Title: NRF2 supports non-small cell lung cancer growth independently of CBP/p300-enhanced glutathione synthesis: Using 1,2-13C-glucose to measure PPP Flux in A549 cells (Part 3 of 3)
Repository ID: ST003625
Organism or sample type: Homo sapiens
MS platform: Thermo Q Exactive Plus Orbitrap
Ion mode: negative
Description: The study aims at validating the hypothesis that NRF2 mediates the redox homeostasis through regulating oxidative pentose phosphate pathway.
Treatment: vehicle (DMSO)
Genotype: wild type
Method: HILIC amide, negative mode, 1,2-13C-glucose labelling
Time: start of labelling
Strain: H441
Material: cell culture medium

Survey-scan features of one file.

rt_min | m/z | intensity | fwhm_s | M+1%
4.82 | 567.100 | 9.4e4 | 3 | -
4.82 | 248.990 | 6.8e4 | 10 | -
4.82 | 271.547 | 6.5e4 | 3 | -
4.82 | 173.003 | 1.5e5 | 64 | -
4.82 | 391.717 | 9.1e4 | 3 | -
4.82 | 253.217 | 7.9e4 | 25 | -
4.82 | 389.713 | 7.7e4 | 5 | -
4.82 | 379.065 | 7.3e4 | 7 | -
4.82 | 383.321 | 6.9e4 | 4 | -
4.83 | 384.389 | 3.6e5 | 12 | -
4.83 | 378.815 | 1.0e5 | 6 | -
4.83 | 148.905 | 9.0e4 | 7 | -
4.83 | 377.396 | 9.1e5 | 15 | -
4.83 | 210.931 | 3.9e5 | 67 | -
4.83 | 566.096 | 2.4e5 | 9 | 72
4.83 | 60.019 | 2.4e5 | 3 | -
4.83 | 60.031 | 1.6e5 | 3 | -
4.83 | 155.107 | 6.3e4 | 5 | -
4.83 | 110.023 | 5.9e4 | 3 | -
4.84 | 208.934 | 1.0e6 | 72 | -
4.84 | 125.899 | 2.7e5 | 4 | -
4.84 | 141.071 | 7.2e4 | 3 | -
4.84 | 136.891 | 7.1e4 | 20 | -
4.84 | 199.061 | 5.8e4 | 4 | -
4.84 | 159.102 | 5.7e4 | 18 | -
4.84 | 62.003 | 2.5e5 | 3 | -
4.84 | 155.064 | 7.5e4 | 3 | -
4.84 | 116.970 | 6.5e4 | 11 | -
4.84 | 347.735 | 6.2e4 | 2 | -
4.84 | 129.055 | 4.0e5 | 35 | -
4.84 | 383.071 | 1.5e5 | 5 | -
4.85 | 297.153 | 7.6e4 | 15 | -
4.85 | 292.034 | 7.3e4 | 2 | -
4.85 | 199.987 | 6.0e4 | 5 | -
4.85 | 61.971 | 2.5e5 | 3 | -
4.85 | 169.876 | 1.8e5 | 2 | -
4.85 | 140.962 | 7.3e4 | 3 | -
4.86 | 505.087 | 7.6e4 | 3 | -
4.86 | 210.900 | 6.7e4 | 35 | -
4.87 | 155.007 | 7.1e4 | 4 | -
